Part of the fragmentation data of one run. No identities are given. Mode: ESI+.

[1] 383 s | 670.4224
#mass;Relative intensity
103.990;3
145.020;3
151.032;7
211.068;2
228.064;3
229.083;3
267.125;2
312.260;3
325.173;2
333.211;4
334.098;3
334.235;100
335.199;3
335.239;30
337.237;7
342.220;3
343.170;2
352.236;3
359.152;3
359.217;14
360.225;4
361.235;4
363.245;12
371.234;2
374.184;2
431.219;4
536.287;3
667.354;3

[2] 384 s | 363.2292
#mass;Relative intensity
123.079;33
141.165;36
143.090;36
157.097;33
173.134;31
190.082;38
193.086;44
193.111;49
211.063;39
217.007;41
233.115;46
234.111;41
286.310;43
315.198;36
319.262;36
323.156;35
323.710;40
327.224;32
331.222;100
331.358;35
331.728;76
332.237;43
342.197;41
353.204;35
360.230;35
360.718;36
361.198;32
361.235;69

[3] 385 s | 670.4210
#mass;Relative intensity
118.001;3
135.002;3
145.099;3
152.041;3
211.065;3
226.952;3
229.083;16
238.219;4
249.141;5
289.150;3
305.253;3
312.247;9
313.256;4
334.236;100
335.238;11
336.251;3
354.192;3
356.938;3
359.214;20
360.218;8
361.233;7
362.269;3
362.958;3
363.251;54
364.260;8
375.259;3
432.034;3
534.314;3

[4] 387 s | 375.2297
#mass;Relative intensity
155.113;2
163.113;2
185.006;2
188.899;2
198.047;2
200.105;2
207.102;3
224.935;3
235.198;2
239.162;2
249.147;2
249.178;2
254.203;2
260.144;2
279.157;4
280.163;2
284.200;3
305.253;2
319.233;3
334.163;2
334.236;100
335.160;2
335.236;29
336.240;5
346.217;2
348.241;2
352.262;3
373.273;2

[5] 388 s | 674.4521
#mass;Relative intensity
120.046;3
147.083;4
209.108;4
229.080;8
230.086;3
249.156;4
289.131;4
334.236;61
335.239;19
336.241;9
337.242;5
341.199;4
348.352;3
359.216;18
360.217;6
361.225;5
362.246;4
363.167;3
363.249;100
364.184;4
364.254;24
365.132;5
366.267;4
379.063;3
396.144;3
397.221;3
672.307;3
672.374;4

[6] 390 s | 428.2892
#mass;Relative intensity
105.070;7
121.103;7
146.107;7
158.993;7
176.158;7
178.126;9
182.144;7
190.119;10
197.068;7
226.956;12
227.209;7
246.188;8
246.244;8
247.147;9
256.228;8
262.153;7
271.122;7
334.247;7
340.319;7
359.219;10
363.246;7
367.219;13
368.236;8
368.293;100
369.292;33
381.210;9
385.181;11
411.298;7

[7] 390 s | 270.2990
#mass;Relative intensity
135.000;67
157.991;57
158.118;53
160.141;62
181.050;54
183.117;49
207.222;54
213.181;100
224.130;54
224.914;56
226.951;58
227.032;67
231.000;54
233.918;71
245.059;62
247.087;49
255.152;53
268.264;58

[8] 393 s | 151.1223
#mass;Relative intensity
108.096;9
119.075;10
120.081;16
121.081;10
131.080;9
132.002;11
133.072;9
134.096;47
135.104;100
135.136;9
136.115;13
149.026;10

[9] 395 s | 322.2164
#mass;Relative intensity
47.924;36
111.117;72
117.072;30
131.086;27
145.103;27
149.092;28
150.100;27
153.100;38
159.124;37
177.178;31
179.146;29
187.060;32
241.190;46
247.032;28
259.203;65
267.212;29
268.107;29
269.227;30
271.172;39
275.195;45
277.219;72
280.159;28
295.147;31
311.026;33
313.202;28
317.746;30
320.123;28
320.225;100

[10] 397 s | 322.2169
#mass;Relative intensity
105.066;41
113.106;39
121.103;64
133.063;38
133.105;51
135.129;47
147.108;40
151.115;46
161.099;42
165.135;40
171.142;39
173.134;38
181.163;38
189.164;46
209.200;39
213.176;41
221.230;50
258.232;40
259.206;75
260.223;41
276.196;43
277.214;63
278.220;67
279.035;63
285.280;55
305.194;40
305.247;72
320.221;100

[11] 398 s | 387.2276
#mass;Relative intensity
137.095;43
149.023;43
175.145;34
197.063;37
200.062;43
201.096;43
216.114;60
217.080;38
244.972;39
245.106;37
257.109;70
261.204;36
270.818;38
281.229;44
297.276;34
301.155;39
305.215;43
322.239;63
324.878;36
341.109;35
341.197;43
347.143;36
347.225;35
349.189;35
384.299;40
385.126;37
385.185;70
385.236;100

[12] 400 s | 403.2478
#mass;Relative intensity
103.990;80
135.002;63
146.119;100
146.979;61
159.118;62
169.079;65
193.128;73
214.167;65
226.960;82
231.131;66
244.210;61
261.053;61
263.053;72
283.271;68
284.079;72
303.161;62
322.902;79
326.217;68
327.220;62
327.246;63
328.230;75
345.211;66
352.135;70
352.871;66
355.158;79
363.208;68
400.249;65
401.275;73

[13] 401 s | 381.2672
#mass;Relative intensity
67.017;18
94.062;31
94.076;14
111.042;17
125.134;21
136.114;20
139.075;15
177.122;14
178.122;14
194.124;14
195.123;15
201.133;14
207.097;48
209.116;15
213.101;64
214.111;15
241.191;16
242.933;14
255.150;62
256.149;23
297.002;13
297.195;38
320.236;16
339.241;100
340.249;28
349.277;15
350.129;15
379.234;17

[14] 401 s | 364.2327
#mass;Relative intensity
107.967;81
149.017;66
161.129;63
189.164;66
194.083;69
195.140;64
208.128;71
212.148;86
221.155;75
226.956;100
248.049;59
249.121;83
266.867;61
283.043;80
286.311;91
287.303;61
302.945;66
325.247;71

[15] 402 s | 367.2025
#mass;Relative intensity
117.067;54
121.103;96
134.104;62
139.111;52
167.079;54
202.167;54
248.089;58
257.097;52
259.207;48
274.925;51
277.226;58
287.199;55
295.833;52
298.942;48
300.199;52
300.971;49
305.273;51
309.219;68
319.261;48
323.188;57
329.190;73
333.261;54
343.294;60
349.169;62
365.138;100
365.151;56
365.164;90
365.251;70

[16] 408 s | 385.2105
#mass;Relative intensity
143.052;11
148.045;9
165.091;10
191.068;9
212.050;10
217.078;24
223.163;9
239.098;10
255.141;10
255.184;10
256.139;9
257.113;40
258.163;13
272.139;11
272.162;10
283.131;9
299.158;10
316.711;12
320.318;9
325.215;100
326.220;15
353.215;10
363.238;9
368.223;10
376.206;9
382.293;9
382.367;12
383.330;15

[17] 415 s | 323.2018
#mass;Relative intensity
107.084;8
113.096;8
131.092;9
134.098;9
137.060;25
137.138;9
144.106;9
149.138;11
165.087;9
181.130;8
193.117;14
207.182;8
228.100;10
231.172;8
232.184;9
233.961;10
236.114;10
249.183;21
263.192;9
277.181;100
278.179;15
279.176;10
285.283;20
292.000;8
299.920;11
321.179;91
321.237;21
321.280;9

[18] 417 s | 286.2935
#mass;Relative intensity
107.049;16
111.080;17
127.111;19
145.123;16
149.131;20
161.140;22
162.902;16
163.144;16
169.103;17
173.099;16
181.071;18
199.174;15
203.184;20
206.107;20
212.897;16
218.913;14
219.143;15
219.225;14
225.171;19
245.268;19
247.026;14
259.243;17
268.299;15
284.293;36
284.330;100

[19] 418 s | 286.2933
#mass;Relative intensity
92.062;13
98.972;11
111.124;18
121.101;12
122.091;17
124.121;12
125.094;12
132.090;16
137.068;15
141.958;12
173.045;19
174.141;12
176.991;14
195.210;11
216.181;14
223.904;12
229.039;13
242.101;12
260.170;16
263.140;14
266.176;15
268.310;18
268.893;11
269.230;12
271.107;12
284.173;12
284.293;11
284.331;100

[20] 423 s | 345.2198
#mass;Relative intensity
135.113;31
145.101;27
149.136;30
151.113;28
177.112;25
184.171;33
191.181;31
221.138;26
225.165;28
226.214;25
233.155;27
251.198;29
261.184;27
262.195;51
269.154;31
270.317;27
281.099;34
285.180;34
290.181;30
305.250;45
307.276;28
315.166;25
327.202;26
329.244;34
343.112;39
343.206;38
343.229;100
343.291;26

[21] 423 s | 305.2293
#mass;Relative intensity
109.100;23
119.085;28
120.092;25
121.107;24
131.085;25
133.099;38
134.109;31
135.118;35
137.101;24
143.081;25
145.108;28
147.085;25
147.117;37
148.126;24
149.096;32
149.132;42
159.120;33
161.094;26
163.150;27
199.160;24
204.141;41
217.197;30
222.151;26
237.185;23
241.195;47
259.207;100
277.210;25
303.022;27

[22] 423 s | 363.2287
#mass;Relative intensity
119.086;41
131.081;33
147.119;39
164.118;35
208.028;42
217.197;41
221.079;36
226.952;36
227.095;58
233.119;47
234.189;52
240.188;38
266.254;34
286.309;53
287.243;51
293.219;47
295.123;39
306.140;49
307.133;34
319.227;42
320.108;37
320.229;35
322.148;34
344.243;35
345.244;44
346.302;35
361.103;56
361.230;100

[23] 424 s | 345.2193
#mass;Relative intensity
133.063;26
157.017;22
157.102;24
158.965;28
167.109;35
187.107;23
191.148;19
199.040;18
202.793;24
211.159;18
215.147;19
217.136;25
219.202;20
223.152;18
260.208;19
261.185;23
271.313;25
273.076;29
293.011;19
301.221;21
302.216;18
317.931;18
325.277;23
329.243;29
329.268;21
343.148;24
343.219;100
343.266;19

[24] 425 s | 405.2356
#mass;Relative intensity
97.069;55
117.087;59
121.064;56
135.123;48
137.133;42
179.131;45
201.156;46
206.119;48
219.131;59
221.162;62
242.178;58
276.193;100
278.215;45
325.076;43
327.229;87
333.175;57
341.077;44
342.228;44
345.197;45
348.268;49
353.276;49
361.219;46
363.270;41
367.247;55
379.200;44
386.301;43
387.681;43
403.235;86

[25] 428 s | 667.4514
#mass;Relative intensity
135.003;2
144.106;2
195.099;2
200.074;2
276.168;2
340.184;2
341.194;2
342.179;2
342.227;2
343.225;4
345.241;100
345.350;2
345.955;2
346.243;25
347.204;1
347.241;9
347.848;1
348.250;18
349.252;5
369.245;2
375.922;2
398.901;2
421.272;2
436.154;2
443.012;2
485.267;2
571.729;2
665.532;2

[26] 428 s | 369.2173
#mass;Relative intensity
107.082;62
110.990;63
158.024;59
167.024;100
174.906;79
183.090;54
187.104;53
188.094;71
206.130;66
211.107;53
214.922;63
231.975;74
243.949;56
249.195;59
256.216;69
263.202;57
284.909;54
303.228;60
311.223;72
319.220;72
321.100;56
321.128;56
322.906;81
327.203;84
329.193;54
337.270;60
345.219;59
361.202;56

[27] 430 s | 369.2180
#mass;Relative intensity
87.064;58
134.998;64
142.119;64
158.963;83
183.015;61
189.165;64
210.085;56
243.071;70
256.190;51
257.035;54
265.272;55
272.160;54
275.247;74
291.154;59
293.196;100
294.215;64
299.270;67
299.856;64
300.128;68
327.164;56
327.243;54
331.263;54
348.175;64
351.144;54
351.263;54
367.213;72
367.259;70

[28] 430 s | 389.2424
#mass;Relative intensity
129.970;65
131.088;58
149.023;100
171.112;48
227.065;52
256.946;52
270.318;42
275.270;43
303.255;46
305.251;42
310.206;67
319.050;47
327.121;46
329.251;49
334.222;46
341.195;47
344.037;63
345.179;47
349.253;46
369.165;75
370.243;47
387.252;80

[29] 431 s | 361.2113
#mass;Relative intensity
131.083;62
156.896;77
165.033;73
173.025;75
196.862;71
204.090;62
219.111;62
229.163;62
232.931;80
235.122;82
258.197;82
264.168;82
269.762;66
282.179;70
286.314;82
293.216;91
298.273;73
299.191;70
316.188;71
321.182;96
323.221;62
344.218;91
344.650;100
358.343;70
359.205;71
359.266;77
359.383;62

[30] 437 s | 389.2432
#mass;Relative intensity
106.039;18
141.054;21
142.076;19
144.061;20
149.027;22
159.093;17
164.083;17
167.038;21
192.112;18
195.124;19
209.932;21
221.116;42
223.140;27
231.121;21
242.925;18
249.141;21
263.205;22
273.145;17
273.266;18
274.936;20
285.140;18
290.100;19
303.189;20
369.236;23
371.242;21
372.239;19
386.260;18
387.251;100

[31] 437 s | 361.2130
#mass;Relative intensity
119.082;23
153.047;18
195.130;21
210.122;21
219.143;20
221.135;19
223.133;19
226.970;20
234.131;21
235.132;79
243.155;18
247.048;24
263.171;23
273.180;20
274.188;100
275.167;20
275.190;39
291.189;20
296.150;24
307.189;19
309.240;19
315.193;70
316.200;22
325.273;21
329.214;18
336.127;18
343.226;28
359.221;28

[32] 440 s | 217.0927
#mass;Relative intensity
96.091;100
145.066;88
166.090;82
176.026;80
215.121;98
215.167;88

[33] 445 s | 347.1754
#mass;Relative intensity
107.070;35
149.136;53
167.111;39
185.096;33
189.126;46
189.162;50
213.164;42
221.150;49
223.098;44
229.087;45
231.218;33
232.214;39
233.197;42
281.206;49
281.907;44
285.177;44
329.228;39
345.196;32
345.237;100

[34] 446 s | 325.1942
#mass;Relative intensity
93.071;18
124.084;12
129.086;11
137.061;11
161.132;12
167.104;14
186.025;12
186.221;12
200.071;11
249.153;11
263.143;12
277.179;10
278.185;12
280.133;11
283.185;10
286.307;19
287.284;12
289.263;12
307.263;21
323.195;12
323.256;100

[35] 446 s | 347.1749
#mass;Relative intensity
105.070;66
123.835;71
126.075;66
135.118;84
137.135;70
138.038;100
143.088;71
147.117;66
149.136;73
157.099;95
161.130;91
185.133;71
190.063;86
225.174;82
227.200;75
261.194;87
281.917;68
289.155;87
304.232;82
317.235;68
329.224;66
341.245;64
344.982;61
345.206;75
345.242;68

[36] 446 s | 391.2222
#mass;Relative intensity
113.134;43
119.080;50
149.023;100
167.034;41
200.172;48
207.105;43
221.097;51
221.135;43
222.187;48
241.058;64
283.144;51
315.159;47
320.222;83
323.193;48
323.250;48
346.276;45
369.170;44
373.195;44
389.260;94

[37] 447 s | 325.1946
#mass;Relative intensity
95.082;7
110.977;5
127.073;5
129.091;5
134.118;5
147.117;6
149.129;5
155.108;5
168.064;6
177.112;5
195.149;6
203.175;6
237.191;6
249.181;6
267.264;6
277.181;16
278.177;7
279.178;5
280.189;5
281.224;6
285.281;12
286.286;6
304.242;6
307.266;5
308.274;6
322.094;6
323.196;50
323.258;100

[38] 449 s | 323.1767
#mass;Relative intensity
105.076;55
121.099;43
128.069;51
135.111;40
137.061;42
147.120;43
153.125;37
157.105;42
159.126;43
166.146;43
169.051;50
169.095;38
173.130;80
196.120;37
219.174;54
220.190;43
231.857;48
236.071;38
244.213;39
247.160;41
257.189;44
275.199;100
276.208;38
277.180;38
281.200;41
307.210;39
315.173;38
321.236;63

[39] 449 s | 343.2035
#mass;Relative intensity
133.100;40
162.139;43
172.026;50
173.098;38
173.121;50
175.148;40
176.998;52
187.033;40
198.117;44
199.018;55
229.081;38
236.050;46
241.102;45
255.092;39
270.115;40
274.086;49
275.121;38
280.240;43
296.225;43
301.141;47
302.195;44
317.174;43
323.278;62
326.155;41
341.149;100
341.174;87
341.205;100
341.267;39

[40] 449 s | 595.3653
#mass;Relative intensity
182.103;3
277.220;3
279.205;3
293.141;3
295.212;3
297.143;3
301.199;10
301.231;4
315.147;3
317.181;100
317.228;3
318.184;13
319.183;4
321.392;3
323.198;9
323.256;3
325.226;4
335.188;35
336.191;8
337.184;4
338.192;5
352.255;3
353.301;4
511.424;3
528.193;3
577.270;3
592.335;3
592.377;3

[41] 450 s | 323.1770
#mass;Relative intensity
97.063;31
119.080;29
123.044;43
123.117;38
135.081;29
137.135;40
149.024;27
149.139;30
151.135;32
170.160;36
179.144;34
191.148;43
193.120;30
205.154;35
206.164;50
209.153;27
213.089;27
219.178;32
267.268;30
275.203;33
280.200;34
280.241;28
305.267;29
307.266;28
310.213;30
320.220;28
320.242;33
321.246;100

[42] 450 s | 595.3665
#mass;Relative intensity
73.879;3
111.084;3
123.130;3
149.136;3
167.001;3
183.179;4
209.094;3
261.117;4
268.140;3
275.127;3
301.203;10
302.209;5
315.163;3
317.178;100
317.328;4
318.182;24
320.209;4
321.170;4
323.936;4
335.191;32
335.255;3
336.193;11
353.197;3
358.204;3
381.155;3
490.307;3
592.527;3
593.344;3

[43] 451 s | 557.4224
#mass;Relative intensity
95.088;7
109.100;25
119.087;6
123.117;17
155.113;5
167.112;6
181.162;7
193.183;6
197.151;6
201.160;8
209.153;11
210.161;5
223.169;6
237.189;9
243.208;10
261.224;10
265.226;6
277.212;8
279.232;100
280.235;18
281.245;12
284.277;6
308.278;5
317.178;6
332.149;7
448.371;7
522.433;7
539.438;6

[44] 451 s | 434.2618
#mass;Relative intensity
109.101;45
145.104;33
149.131;42
151.147;38
156.991;35
158.970;40
167.037;34
195.135;33
201.082;36
207.093;34
210.194;43
246.001;32
249.084;37
267.105;43
269.111;37
274.194;57
279.204;36
279.234;31
287.192;32
303.202;36
307.963;34
317.180;100
335.186;64
374.272;69
375.272;38
377.278;32
379.272;35
418.364;33

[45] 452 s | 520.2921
#mass;Relative intensity
158.965;22
189.128;17
192.087;21
195.135;19
217.104;19
219.113;20
229.216;20
232.089;17
236.098;20
269.209;19
273.194;30
279.118;18
282.211;21
292.153;16
292.189;39
293.187;26
301.206;21
370.214;20
406.256;100
407.255;39
409.258;16
435.285;16
440.281;20
456.274;21
478.179;17
479.302;18
506.383;18
516.415;18

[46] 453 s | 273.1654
#mass;Relative intensity
101.003;10
101.055;9
103.077;11
125.125;9
126.095;9
137.051;11
149.136;7
159.141;8
171.119;9
187.055;8
194.207;9
204.072;10
207.148;9
210.203;12
211.206;23
227.085;8
229.221;23
230.221;100
231.105;12
231.222;27
234.856;8
240.259;9
247.230;15
248.224;17
257.152;10
271.083;10
271.135;10
271.254;11

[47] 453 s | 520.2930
#mass;Relative intensity
123.117;14
177.099;14
179.106;14
211.204;15
223.101;15
254.136;17
267.168;27
270.323;14
273.181;84
273.710;15
274.183;23
282.207;14
283.204;14
285.180;19
292.189;63
293.188;15
313.191;15
334.148;18
349.132;14
371.298;14
371.789;14
380.300;16
385.266;18
387.308;17
406.255;100
407.259;32
499.947;14
517.465;14

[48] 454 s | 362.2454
#mass;Relative intensity
103.079;52
119.095;40
135.083;36
135.118;37
158.963;63
189.854;35
193.082;100
194.091;35
201.127;33
203.059;32
217.053;37
227.089;42
228.160;34
229.212;37
229.771;34
230.223;38
251.050;34
267.164;50
275.165;42
277.104;37
300.151;34
303.185;37
317.207;34
324.177;44
332.119;37
335.193;39
340.238;40
360.365;34

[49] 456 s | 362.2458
#mass;Relative intensity
107.090;54
151.137;59
166.097;78
206.138;59
208.059;60
222.163;62
226.954;69
229.225;62
230.069;76
242.215;72
245.084;56
266.211;90
267.173;65
293.208;54
296.269;79
297.115;56
301.210;65
303.188;59
305.166;81
312.966;79
317.239;63
318.179;57
320.165;59
339.718;78
340.165;57
342.182;100
353.294;72
360.218;56

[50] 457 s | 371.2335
#mass;Relative intensity
143.992;33
162.966;32
173.962;32
189.118;29
190.167;33
200.986;29
205.128;29
245.063;29
245.131;32
291.117;48
293.181;30
303.185;26
311.205;28
315.176;48
330.254;29
332.166;26
353.275;35
355.076;28
365.761;26
368.436;49
369.269;100
369.299;35
369.388;36

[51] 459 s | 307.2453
#mass;Relative intensity
95.085;87
105.067;23
109.103;26
113.096;22
133.099;25
135.115;23
137.132;55
143.104;23
145.108;43
147.113;32
148.115;22
149.130;46
151.111;39
152.150;32
159.120;23
167.144;24
173.130;43
177.169;49
179.144;43
191.144;29
201.160;34
205.164;39
210.151;27
224.184;31
243.212;54
261.222;100
262.225;48
305.164;87

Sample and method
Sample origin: Cyanobacteria
MS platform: maXis
Study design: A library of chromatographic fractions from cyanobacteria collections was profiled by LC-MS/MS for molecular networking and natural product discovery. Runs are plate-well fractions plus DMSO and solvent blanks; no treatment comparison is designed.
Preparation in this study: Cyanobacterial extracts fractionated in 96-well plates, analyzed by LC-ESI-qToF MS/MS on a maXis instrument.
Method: LC-ESI-qToF MS/MS, maXis
Data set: Cyanobacteria
Repository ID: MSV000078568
